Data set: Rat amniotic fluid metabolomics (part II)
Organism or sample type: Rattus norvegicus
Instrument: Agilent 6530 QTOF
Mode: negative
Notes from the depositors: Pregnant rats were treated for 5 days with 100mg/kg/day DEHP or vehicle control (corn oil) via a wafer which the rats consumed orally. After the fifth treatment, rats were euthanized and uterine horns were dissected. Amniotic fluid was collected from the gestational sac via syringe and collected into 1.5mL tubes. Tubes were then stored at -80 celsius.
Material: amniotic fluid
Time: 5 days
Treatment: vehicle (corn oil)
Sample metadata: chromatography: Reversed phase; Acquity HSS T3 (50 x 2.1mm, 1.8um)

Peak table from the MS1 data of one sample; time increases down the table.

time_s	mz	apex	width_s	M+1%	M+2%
93	261.179	9.6e2	8	-	-
94	377.150	3.2e3	11	19	-
94	413.119	2.2e3	10	-	-
94	318.084	2.1e3	11	-	-
94	353.075	1.9e3	9	-	-
94	318.017	1.7e3	5	-	-
94	578.288	1.3e3	10	-	-
94	180.058	1.3e3	6	-	-
94	209.065	1.3e3	21	-	-
94	498.210	1.2e3	8	-	-
94	487.189	1.1e3	3	-	-
94	375.162	1.1e3	4	-	-
94	220.991	9.5e2	6	-	-
94	247.042	1.2e3	5	-	-
95	324.102	1.6e3	16	-	-
95	148.053	1.3e3	6	-	-
95	162.996	1.6e3	4	-	-
95	334.052	1.2e3	3	-	-
95	329.088	1.1e3	6	-	-
96	232.999	1.6e3	5	-	-
96	269.086	1.4e3	6	-	-
97	331.114	1.4e3	7	-	-
97	226.919	1.3e3	8	-	-
97	160.061	1.0e3	4	-	-
98	317.098	3.0e3	7	-	-
98	208.971	2.7e3	12	-	-
98	224.996	9.5e2	9	-	-
99	128.053	2.8e3	9	-	-
99	207.052	9.8e2	7	-	-
100	197.048	2.5e3	4	-	-
100	142.051	2.2e3	4	-	-
100	203.055	1.7e3	4	-	-
100	254.918	1.1e3	9	-	-
100	205.839	1.1e3	8	-	-
100	180.911	9.9e2	5	-	-
100	248.961	1.5e3	8	-	-
100	187.025	1.4e3	10	-	-
100	238.888	1.1e3	10	-	-
100	232.925	1.0e3	15	-	-
100	166.932	1.0e3	5	-	-
100	238.926	9.0e2	5	-	-
101	186.929	2.2e3	35	-	-
101	207.836	1.1e3	8	-	-
102	255.823	9.0e2	8	-	-
103	335.062	1.5e3	7	-	-
103	207.050	9.9e2	17	-	-
103	248.966	1.4e3	7	-	-
103	201.040	1.2e3	3	-	-
104	242.943	1.9e3	8	-	-
104	199.025	1.1e3	7	-	-
105	222.987	2.3e3	5	-	-
105	203.009	1.3e3	9	-	-
105	127.040	1.2e3	4	-	-
105	221.071	1.0e3	9	-	-
105	222.988	2.7e3	9	-	-
105	305.061	2.6e3	6	16	-
105	226.918	2.3e3	39	-	-
105	219.076	2.1e3	7	-	-
105	87.009	2.0e3	5	-	-
105	213.040	1.6e3	6	-	-
105	232.996	1.3e3	7	-	-
105	265.002	9.5e2	5	-	-
107	154.916	1.4e3	24	-	-
107	286.071	1.3e3	4	-	-
107	269.081	9.0e2	3	-	-
107	347.977	1.1e3	2	-	-
108	282.085	1.1e3	5	-	-
108	144.066	3.2e3	4	-	-
108	335.060	2.7e3	7	20	-
108	365.040	1.8e3	5	23	-
108	387.021	1.4e3	6	-	-
109	325.032	1.9e3	7	-	-
109	450.106	1.2e3	4	-	-
109	328.085	1.1e3	4	-	-
109	290.001	2.8e3	7	-	-
109	340.105	2.2e3	6	21	-
109	357.989	1.5e3	6	-	-
109	401.035	9.5e2	4	-	-
109	249.941	8.9e2	6	-	-
110	285.915	3.9e3	6	18	73
110	196.020	3.8e3	7	-	-
110	410.991	3.4e3	5	24	48
110	272.057	2.6e3	7	-	-
110	347.973	1.3e3	5	-	-
110	281.986	1.0e3	5	-	-
110	296.018	2.8e3	7	-	-
110	321.094	2.0e3	6	-	-
110	198.018	1.4e3	6	-	-
110	341.964	1.1e3	5	-	-
111	219.999	3.0e3	6	-	-
111	256.032	2.2e3	6	-	-
111	218.997	1.2e3	4	-	-
111	364.003	9.1e2	6	-	-
114	216.087	1.3e3	8	-	-
114	201.037	1.3e3	30	-	-
115	248.900	1.3e3	17	-	-
115	310.940	9.5e2	5	-	-
116	208.970	1.8e3	12	-	-
116	166.932	9.9e2	6	-	-
116	373.099	9.6e2	4	-	-
117	248.961	1.5e3	10	-	-
117	204.087	1.3e3	7	-	-
118	210.077	9.5e2	5	-	-
118	203.010	9.1e2	4	-	-
119	277.086	3.3e3	6	-	-
119	166.928	1.2e3	13	-	-
119	310.934	1.0e3	12	-	-
120	205.839	9.1e2	31	-	-
121	208.967	1.2e3	4	-	-
121	207.931	1.0e3	21	-	-
122	242.943	3.1e3	35	-	-
123	140.986	3.0e3	50	-	-
123	197.022	1.6e3	23	-	-
123	199.025	1.5e3	10	-	-
123	232.920	1.1e3	10	-	-
123	218.982	1.4e3	26	-	-
124	217.031	2.3e3	26	-	-
124	87.009	1.3e3	4	-	-
124	203.007	1.3e3	7	-	-
124	257.069	1.0e3	7	-	-
124	269.087	1.4e3	16	-	-
124	265.034	1.4e3	4	-	-
124	283.079	1.1e3	5	-	-
124	213.037	1.0e3	3	-	-
124	208.971	9.6e2	3	-	-
125	130.961	9.7e2	18	-	-
125	305.054	1.2e3	6	-	-
126	177.023	3.1e3	5	-	-
126	190.927	1.3e3	45	-	-
126	163.051	1.0e3	3	-	-
127	141.016	2.0e3	4	-	-
127	147.065	1.2e3	12	-	-
127	267.093	1.3e3	7	-	-
127	240.913	1.0e3	12	-	-
128	343.064	1.0e3	6	-	-
128	188.092	9.4e2	6	-	-
129	227.053	3.3e3	14	18	-
129	295.101	2.9e3	12	-	-
129	253.070	3.7e3	11	-	-
129	251.014	1.6e3	16	-	-
129	207.931	9.0e2	17	-	-
130	275.065	4.1e3	9	18	-
130	190.050	4.1e3	9	-	-
130	265.036	1.6e3	6	-	-
130	327.021	1.2e3	9	-	-
130	345.105	1.2e3	7	-	-
130	208.969	9.4e2	10	-	-
130	293.054	3.8e3	7	14	38
130	347.107	1.2e3	8	-	-
130	303.084	9.7e2	5	-	-
131	234.985	2.3e3	15	-	-
131	216.087	1.7e3	6	-	-
131	166.927	9.6e2	19	-	-
131	358.126	9.5e2	4	-	-
131	373.124	2.8e3	7	-	-
131	257.076	1.3e3	5	-	-
131	184.032	9.0e2	14	-	-
132	172.998	4.4e3	15	-	-
132	71.051	1.2e3	13	-	-
132	244.998	2.5e3	11	-	-
133	204.088	1.6e3	5	-	-
133	133.050	1.1e3	13	-	-
133	185.041	1.0e3	5	-	-
134	312.986	9.9e2	16	-	-
135	433.122	1.3e3	5	-	-
135	209.065	1.1e3	14	-	-
135	148.980	9.6e2	23	-	-
136	401.113	1.2e3	6	-	-
136	143.035	1.1e3	6	-	-
136	185.040	8.9e2	12	-	-
138	310.935	1.1e3	16	-	-
139	164.940	4.0e3	5	-	-
139	232.920	1.3e3	11	-	-
140	218.987	1.0e3	5	-	-
140	178.976	1.4e3	18	-	-
140	248.959	1.2e3	4	-	-
141	180.972	2.2e3	34	-	-
141	102.957	1.9e3	35	-	-
141	248.962	1.5e3	14	-	-
142	269.088	9.9e2	6	-	-
143	275.055	4.3e3	9	-	-
143	362.017	2.1e3	13	-	-
143	331.093	1.0e3	5	-	-
144	289.943	2.8e3	10	23	62
144	218.998	1.3e3	4	-	-
144	186.039	1.0e3	7	-	-
144	338.046	9.7e2	10	-	-
144	147.011	4.1e3	5	-	-
144	404.155	2.2e3	4	-	-
144	87.045	2.1e3	5	-	-
144	239.077	1.9e3	4	-	-
144	301.051	1.4e3	9	-	-
144	446.134	1.3e3	5	-	-
144	967.003	1.3e3	162	-	-
144	482.089	1.1e3	2	-	-
144	218.100	1.0e3	5	-	-
145	131.035	4.4e3	6	-	-
145	99.009	2.8e3	8	-	-
145	225.055	1.2e3	9	-	-
145	299.972	1.2e3	4	-	-
145	355.146	9.8e2	6	-	-
146	344.134	4.5e3	9	-	-
146	418.039	2.8e3	8	-	-
146	421.045	2.3e3	10	-	-
146	262.058	1.6e3	10	-	-
146	446.142	1.4e3	6	-	-
146	472.073	1.3e3	3	-	-
146	414.106	3.5e3	7	-	-
146	261.062	2.2e3	10	-	-
146	420.045	2.0e3	9	-	-
146	257.078	1.1e3	6	-	-
146	327.092	1.1e3	8	-	-
146	477.078	1.1e3	10	-	-
146	145.058	9.6e2	8	-	-
146	708.224	8.8e2	7	-	-
147	422.154	2.6e3	6	-	-
147	719.237	2.3e3	8	-	-
147	539.197	2.0e3	7	-	-
147	409.091	2.0e3	10	-	-
147	135.030	2.0e3	10	-	-
147	293.053	2.0e3	9	-	-
147	686.276	1.6e3	8	-	-
147	200.048	4.0e3	8	-	-
147	481.090	3.7e3	9	-	-
147	290.016	2.7e3	11	-	-
147	594.149	2.4e3	7	28	-
147	428.068	1.8e3	8	-	-
147	295.042	1.7e3	3	-	-
147	590.143	1.6e3	8	57	38
147	668.150	1.3e3	8	-	-
147	303.080	1.1e3	8	-	-
147	267.095	1.1e3	5	-	-
147	405.074	9.8e2	7	-	-
147	906.296	8.9e2	5	-	-
148	606.179	2.0e3	8	-	-
148	589.152	1.7e3	7	-	-
148	472.070	1.6e3	4	-	-
148	554.163	1.2e3	8	-	-
148	465.064	9.7e2	8	-	-
148	118.055	9.0e2	7	-	-
148	191.015	3.8e3	7	-	-
148	585.116	2.7e3	7	33	-
148	487.096	2.0e3	5	-	-
148	202.044	1.6e3	4	-	-
148	474.072	1.4e3	9	40	-
148	286.001	1.3e3	12	-	-
148	118.059	1.1e3	5	-	-
148	725.255	1.0e3	8	46	-
149	600.164	4.2e3	8	34	-
149	710.224	3.9e3	7	42	-
149	429.075	3.6e3	8	31	-
149	470.079	2.7e3	7	-	-
149	549.143	2.0e3	8	33	-
149	210.076	1.5e3	7	-	-
149	345.993	1.5e3	10	-	-
149	720.241	1.0e3	7	-	-
149	473.067	9.3e2	8	-	-
149	471.073	2.7e3	7	-	-
149	584.121	2.6e3	7	-	-
149	420.120	2.6e3	8	-	-
149	403.074	2.2e3	9	-	-
149	352.003	1.9e3	6	-	-
149	787.223	1.4e3	8	44	-
149	482.093	1.2e3	6	-	-
149	285.018	1.0e3	6	-	-
149	596.151	9.2e2	8	-	-
149	415.105	8.8e2	3	-	-
150	218.996	1.7e3	9	-	-
150	292.011	1.1e3	8	-	-
150	299.975	1.1e3	5	-	-
150	248.115	9.8e2	7	-	-
150	443.138	9.6e2	9	-	-
150	209.067	9.4e2	5	-	-
150	235.072	3.4e3	9	-	-
150	296.099	3.3e3	4	-	-
150	461.178	2.0e3	4	-	-
150	237.066	1.9e3	9	-	-
150	326.123	1.2e3	10	-	-
151	332.078	2.8e3	4	-	-
151	334.074	1.2e3	6	-	-
151	59.014	1.0e3	4	-	-
151	310.001	1.3e3	11	-	-
151	346.197	1.2e3	4	-	-
153	129.020	2.7e3	12	-	-
153	317.065	1.5e3	11	-	-
153	248.964	9.7e2	3	-	-
154	130.963	9.3e2	18	-	-
154	179.052	1.3e3	15	-	-
155	130.964	9.7e2	4	-	-
155	164.940	3.6e3	5	-	-
156	310.934	9.9e2	4	-	-
157	218.984	1.4e3	3	-	-
157	146.938	9.1e2	21	-	-
157	207.837	9.5e2	8	-	-
158	188.056	1.4e3	6	-	-
158	226.918	1.2e3	16	-	-
159	242.943	4.0e3	25	-	-
159	191.020	2.8e3	36	-	-
159	304.916	1.0e3	7	-	-
161	164.936	3.8e3	24	-	-
161	225.085	2.2e3	6	-	-
162	157.011	2.5e3	24	-	-
162	218.979	1.2e3	17	-	-
163	304.913	1.0e3	16	-	-
163	235.924	9.8e2	10	-	-
164	180.972	2.5e3	24	-	-
164	241.083	3.3e3	7	17	-
165	331.113	1.7e3	5	-	-
166	131.034	9.6e2	4	-	-
167	178.976	1.5e3	27	-	-
167	207.931	1.1e3	17	-	-
167	207.052	1.1e3	36	-	-
167	161.045	1.4e3	16	-	-
167	226.920	1.2e3	5	-	-
168	284.055	2.7e3	4	-	-
168	146.982	2.3e3	23	-	-
168	197.025	1.2e3	7	-	-
168	102.957	2.1e3	23	-	-
168	199.024	1.0e3	16	-	-
168	116.928	9.6e2	104	-	-
168	233.018	9.4e2	8	-	-
169	232.919	1.5e3	22	-	-
169	226.917	1.1e3	8	-	-
170	190.927	1.6e3	25	-	-
170	197.022	1.4e3	15	-	-
170	186.928	1.2e3	25	-	-
171	310.930	1.5e3	22	-	-
171	207.050	9.4e2	24	-	-
172	185.043	2.4e3	7	-	-
173	248.962	1.6e3	20	-	-
173	166.925	1.4e3	24	-	-
174	161.078	1.3e3	9	-	-
175	330.116	4.0e3	14	-	-
176	370.046	1.1e3	6	-	-
177	344.970	9.7e2	8	-	-
177	288.094	9.1e2	6	-	-
177	595.166	1.1e3	5	-	-
177	384.138	9.7e2	7	-	-
178	519.153	1.3e3	10	27	-
178	209.061	9.5e2	13	-	-
179	340.037	9.2e2	7	-	-
179	346.044	1.2e3	12	-	-
180	358.147	1.3e3	10	-	-
180	240.976	9.2e2	5	-	-
181	248.962	9.2e2	12	-	-
181	161.045	1.3e3	5	-	-
181	308.084	1.0e3	12	-	-
181	415.088	9.7e2	6	-	-
182	484.036	9.8e2	15	-	-
182	406.019	1.1e3	3	-	-
183	89.025	9.8e2	6	-	-
183	225.085	2.0e3	5	-	-
183	422.065	1.5e3	11	-	-
184	178.977	1.1e3	8	-	-
184	412.037	9.0e2	15	-	-
185	406.022	1.2e3	23	-	-
186	308.088	1.1e3	5	-	-
187	355.082	1.1e3	20	-	-
188	422.064	1.4e3	9	-	-
188	349.064	1.3e3	26	36	-
188	346.039	1.1e3	7	-	-
189	416.049	2.7e3	26	-	-
189	286.242	1.2e3	27	-	-
189	307.999	1.0e3	15	-	-
190	330.111	1.8e3	11	-	-
190	340.036	1.0e3	16	-	-
190	358.147	1.0e3	5	-	-
191	595.162	1.7e3	18	-	-
191	481.180	1.1e3	7	-	-
191	440.219	1.5e3	8	-	-
191	361.010	8.9e2	9	-	-
192	345.974	2.6e3	10	-	-
192	370.043	1.0e3	20	-	-
193	339.048	9.2e2	14	-	-
193	344.046	2.8e3	24	-	-
193	288.093	1.3e3	9	-	-
194	589.155	2.6e3	14	-	-
194	332.096	1.9e3	24	-	-
194	657.138	9.0e2	6	-	-
194	343.976	4.4e3	14	-	-
194	346.037	1.0e3	5	-	-
195	382.101	4.6e3	6	21	-
195	579.138	2.6e3	15	-	-
195	528.182	1.5e3	17	-	-
195	513.132	1.1e3	13	37	-
195	511.138	2.4e3	14	-	-
195	358.054	1.1e3	6	-	-
196	759.250	1.1e3	8	-	-
196	493.134	9.1e2	12	-	-
196	490.126	4.3e3	4	47	12
196	527.110	4.2e3	6	33	49
196	257.080	3.2e3	13	21	-
196	380.942	2.5e3	3	-	-
196	481.178	2.2e3	9	26	-
196	306.991	2.2e3	6	-	-
196	378.944	2.1e3	3	-	-
196	762.258	2.0e3	11	36	-
196	526.103	1.9e3	3	-	-
196	993.323	1.7e3	5	43	35
196	318.035	1.6e3	5	-	-
